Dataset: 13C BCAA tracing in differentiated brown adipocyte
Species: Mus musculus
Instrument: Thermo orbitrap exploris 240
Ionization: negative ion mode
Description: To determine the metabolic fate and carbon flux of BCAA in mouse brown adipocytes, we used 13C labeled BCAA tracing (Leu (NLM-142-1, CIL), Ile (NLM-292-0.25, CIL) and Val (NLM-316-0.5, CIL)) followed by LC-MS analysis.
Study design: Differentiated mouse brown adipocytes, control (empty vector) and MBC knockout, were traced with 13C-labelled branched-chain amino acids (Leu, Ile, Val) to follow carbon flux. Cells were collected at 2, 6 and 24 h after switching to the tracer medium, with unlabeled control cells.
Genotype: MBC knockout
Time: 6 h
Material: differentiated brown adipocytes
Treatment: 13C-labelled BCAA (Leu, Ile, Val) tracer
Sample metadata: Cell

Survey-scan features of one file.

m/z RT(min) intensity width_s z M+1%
225.024 6.45 1.4e6 5 - -
727.019 6.45 1.3e6 3 2 54
209.004 6.45 1.3e6 5 - -
850.024 6.45 1.3e6 3 - -
768.021 6.45 1.2e6 3 - -
844.964 6.45 1.1e6 5 1 34
657.498 6.45 1.1e6 3 2 96
709.979 6.45 1.1e6 4 2 48
70.338 6.45 1.0e6 3 - -
200.054 6.47 1.5e7 3 1 11
364.060 6.47 3.9e6 3 1 11
446.063 6.47 3.0e6 3 - -
528.066 6.47 2.0e6 4 - -
124.002 6.47 1.3e6 5 - -
118.051 6.48 1.0e7 3 1 8
259.091 6.48 5.8e6 3 - -
282.057 6.48 3.8e6 3 - -
99.006 6.48 3.3e6 10 - -
263.097 6.48 1.9e6 4 1 11
328.984 6.48 1.5e6 8 - -
179.038 6.48 1.2e6 7 - -
203.029 6.50 2.1e6 3 - -
195.051 6.50 1.8e6 3 1 7
246.981 6.50 1.4e6 10 1 7
165.040 6.50 1.3e6 3 - -
151.061 6.53 2.4e6 10 - -
103.004 6.57 1.3e6 3 - -
74.025 6.60 1.2e6 2 1 8
103.004 6.61 1.7e6 13 - -
118.051 6.62 5.1e6 4 - -
146.966 6.62 1.5e6 7 - -
151.061 6.67 2.1e6 4 - -
88.040 6.67 1.3e6 3 1 4
145.014 6.68 4.9e6 2 1 15
101.024 6.69 1.7e6 3 - -
117.047 6.69 1.6e6 4 - -
191.067 6.79 1.5e6 4 - -
145.062 6.80 1.3e7 4 1 13
313.113 6.80 2.4e6 3 1 26
89.024 6.80 2.1e6 16 - -
230.039 6.80 1.5e6 6 1 12
227.065 6.80 1.2e6 6 1 16
115.004 6.82 1.4e7 3 1 7
103.004 6.82 2.1e6 2 - -
71.014 6.82 1.3e6 3 1 5
104.035 6.86 2.6e6 6 1 5
103.004 6.86 2.4e6 10 1 7
101.024 6.93 4.9e6 5 - -
117.019 6.93 1.1e6 6 - -
89.024 6.94 1.9e6 6 - -
117.019 6.96 3.4e6 4 1 12
101.025 6.97 1.3e6 6 - -
316.117 7.00 2.9e6 3 1 11
147.030 7.07 8.4e6 3 1 13
151.061 7.07 2.4e6 22 - -
129.019 7.07 1.1e6 3 1 15
267.072 7.08 4.8e6 3 1 10
141.017 7.08 4.3e6 11 - -
154.062 7.08 2.0e6 3 1 7
284.099 7.08 1.3e6 3 1 11
298.114 7.08 1.2e6 4 1 10
145.062 7.08 1.1e6 3 1 16
239.077 7.10 1.6e8 3 1 9
179.056 7.10 1.2e8 3 1 7
202.079 7.10 7.4e7 3 1 15
215.033 7.10 1.3e7 4 1 7
174.041 7.10 8.3e6 3 1 17
242.052 7.10 4.9e6 4 1 7
161.046 7.10 3.6e6 4 1 7
367.105 7.10 3.5e6 3 1 11
359.119 7.10 3.4e6 3 1 14
225.062 7.10 2.3e6 4 1 7
341.108 7.10 1.1e6 3 1 16
155.002 7.10 1.1e6 31 - -
214.049 7.11 5.3e7 3 1 6
394.112 7.11 3.1e6 3 - -
296.052 7.11 1.6e6 3 - -
146.046 7.14 2.7e7 3 1 14
89.024 7.14 2.4e6 16 - -
315.081 7.14 2.2e6 3 1 28
128.035 7.14 1.7e6 4 1 15
304.061 7.15 3.0e6 4 1 13
306.077 7.18 2.1e7 4 1 13
133.014 7.18 1.6e7 3 - -
328.059 7.18 1.7e6 4 1 12
115.004 7.21 2.6e6 3 1 7
132.030 7.22 4.8e6 2 1 2
236.988 7.22 1.5e6 5 1 5
133.014 7.24 7.8e7 6 1 7
275.022 7.24 3.4e6 3 1 13
89.024 7.24 2.5e6 13 - -
136.024 7.24 1.3e6 6 1 8
314.965 7.24 1.1e6 4 - -
288.034 7.24 1.1e6 4 1 13
132.030 7.25 7.5e6 5 - -
151.061 7.25 2.8e6 29 - -
287.050 7.25 1.9e6 5 1 13
133.014 7.32 2.9e7 5 - -
141.017 7.37 1.7e6 13 - -
133.014 7.40 1.5e7 12 - -
321.088 7.47 3.4e6 3 1 12
141.017 7.57 1.6e6 23 - -
129.019 7.60 1.4e6 3 - -
194.906 7.60 1.4e6 19 - -
173.009 7.61 6.5e6 4 1 13
346.055 7.61 1.2e6 7 1 9
96.960 7.64 2.9e7 3 - -
202.079 7.64 2.5e7 3 1 15
196.923 7.64 6.3e6 3 - -
151.061 7.64 2.7e6 21 - -
216.909 7.64 2.3e6 4 - -
98.956 7.64 1.4e6 3 - -
96.960 7.65 2.5e7 4 - -
606.075 7.65 4.0e6 4 1 23
89.024 7.65 2.4e6 13 - -
190.035 7.67 5.9e6 6 1 8
268.974 7.67 4.2e6 3 1 4
266.958 7.67 2.2e6 3 - -
187.025 7.67 1.3e6 3 1 10
252.915 7.67 1.0e6 5 - -
171.006 7.70 3.7e6 5 1 3
662.102 7.71 5.3e6 3 1 23
133.014 7.74 5.3e6 12 - -
333.059 7.75 1.0e7 4 1 10
325.035 7.82 1.4e6 4 1 11
565.048 7.83 8.3e6 3 1 18
210.029 7.83 5.6e6 2 1 4
212.981 7.83 2.3e6 3 1 4
89.024 7.83 2.2e6 4 - -
421.064 7.83 2.0e6 3 - -
232.010 7.83 1.2e6 5 1 4
291.963 7.85 1.3e6 2 - -
208.045 7.86 3.2e6 7 1 8
133.014 7.92 3.8e6 9 - -
337.083 7.93 2.4e6 4 1 12
172.958 7.99 1.2e6 8 - -
133.014 8.01 2.4e6 4 - -
235.954 8.01 1.3e6 27 - -
172.958 8.03 1.3e6 14 - -
89.024 8.04 2.0e6 6 - -
141.017 8.04 1.4e6 13 - -
154.975 8.07 1.1e6 2 1 7
208.045 8.10 3.7e6 19 1 8
154.975 8.10 3.6e6 4 1 2
232.952 8.10 1.4e6 7 1 5
191.020 8.19 9.6e6 11 1 14
89.024 8.19 2.4e6 12 - -
579.027 8.27 1.5e6 3 1 17
172.958 8.30 1.1e6 10 - -
191.020 8.33 9.9e6 3 - -
194.906 8.33 3.2e6 20 - -
505.988 8.33 2.3e6 4 1 11
154.975 8.33 1.2e6 8 - -
202.079 8.40 7.8e6 4 - -
194.906 8.40 3.7e6 4 - -
193.026 8.44 1.5e6 23 1 17
192.023 8.45 1.3e6 14 - -
194.906 8.49 5.1e6 6 - -
155.002 8.49 1.2e6 13 - -
272.883 8.55 1.2e6 105 - -
194.906 8.56 5.0e6 21 - -
141.017 8.67 1.4e6 30 - -
89.024 8.69 2.8e6 3 - -
235.954 8.69 1.8e6 20 - -
173.104 8.70 2.5e6 2 1 7
89.024 8.71 2.8e6 3 - -
172.958 8.73 4.4e6 12 - -
89.024 8.74 2.9e6 3 - -
155.002 8.77 1.5e6 16 - -
89.024 8.80 2.9e6 7 - -
172.958 8.84 4.9e6 5 - -
89.024 8.85 3.0e6 21 - -
202.079 8.93 6.9e6 6 - -
172.958 8.93 4.9e6 6 - -
194.906 8.95 3.7e6 6 - -
155.002 8.95 1.7e6 6 - -
141.017 8.96 1.4e6 14 - -
141.017 9.03 1.5e6 6 - -
172.958 9.07 5.1e6 7 - -
172.958 9.14 5.4e6 4 - -
155.002 9.28 1.8e6 23 - -
89.024 9.45 2.8e6 3 - -
89.024 9.48 2.9e6 4 - -
141.017 9.49 1.4e6 11 - -
155.002 9.51 1.9e6 11 - -
194.906 9.54 3.9e6 40 - -
89.024 9.59 2.8e6 5 - -
155.002 9.59 1.9e6 13 - -
141.017 9.69 1.4e6 9 - -
202.079 9.70 7.7e6 57 - -
89.024 9.70 3.0e6 13 - -
172.958 9.74 6.3e6 36 - -
232.925 9.78 1.1e6 78 - -
232.979 9.81 1.2e6 83 1 3
141.017 9.82 1.4e6 7 - -
172.958 9.84 6.4e6 7 - -
89.024 9.85 3.0e6 12 - -
235.954 9.86 2.2e6 69 - -
313.931 9.86 1.6e6 81 - -
155.002 9.93 1.9e6 13 - -
141.017 9.95 1.3e6 7 - -
151.061 9.99 3.7e6 131 - -
208.935 9.99 2.3e6 15 - -
155.002 9.99 1.9e6 14 - -
336.899 10.17 1.0e6 28 1 24
94.981 10.38 1.5e6 3 - -
94.981 10.43 2.7e6 5 - -
94.981 10.47 1.3e7 7 - -
357.937 10.47 1.1e6 12 1 17
119.017 10.50 1.4e6 5 - -
135.945 10.50 1.3e6 5 - -
94.981 10.56 1.4e7 8 - -
155.002 10.58 3.0e6 16 - -
119.017 10.60 1.7e6 7 - -
112.986 10.62 1.6e6 16 - -
94.981 10.64 1.4e7 2 - -
172.958 10.64 3.6e6 14 - -
94.981 10.65 1.3e7 2 - -
135.945 10.67 2.0e6 10 - -
116.929 10.69 1.6e6 19 - -
76.970 10.73 1.1e6 18 - -
94.981 10.75 1.4e7 5 - -
155.002 10.75 2.9e6 7 - -
112.986 10.75 1.6e6 8 - -
172.958 10.79 3.8e6 7 - -
202.079 10.82 7.6e6 59 - -
119.017 10.82 1.8e6 15 - -
116.929 10.82 1.3e6 6 - -
94.981 10.84 1.4e7 5 - -
112.986 10.87 1.4e6 6 - -
172.958 10.88 4.2e6 6 - -
155.002 10.88 3.2e6 6 - -
135.945 10.90 1.5e6 17 - -
116.929 10.91 1.3e6 4 - -
119.017 10.99 1.8e6 7 - -
172.958 11.02 4.2e6 8 - -
94.981 11.05 1.5e7 7 - -
76.970 11.05 1.2e6 24 - -
94.981 11.10 1.5e7 5 - -
119.017 11.10 1.8e6 7 - -
172.958 11.12 4.3e6 6 - -
155.002 11.13 3.8e6 15 - -
112.986 11.16 1.3e6 3 - -
94.981 11.19 1.5e7 7 - -
119.017 11.19 1.9e6 13 - -
135.945 11.19 1.2e6 6 - -
202.079 11.20 7.5e6 21 - -
172.958 11.20 4.6e6 7 - -
155.002 11.21 4.0e6 6 - -
116.929 11.23 1.5e6 6 - -
196.994 11.23 1.2e6 90 - -
94.981 11.25 1.4e7 3 - -
112.986 11.25 1.3e6 3 - -
155.002 11.35 4.2e6 44 - -
116.929 11.38 1.8e6 6 - -
119.017 11.46 1.7e6 14 - -
112.986 11.51 1.5e6 3 - -
94.981 11.56 1.3e7 10 - -
172.958 11.65 4.2e6 22 - -
119.017 11.68 1.5e6 13 - -
116.929 11.82 2.0e6 12 - -
112.986 11.82 1.6e6 12 - -
73.030 11.82 1.4e6 16 - -
94.981 11.84 1.1e7 8 - -
116.929 11.84 1.9e6 6 - -
73.030 11.94 2.2e6 6 - -
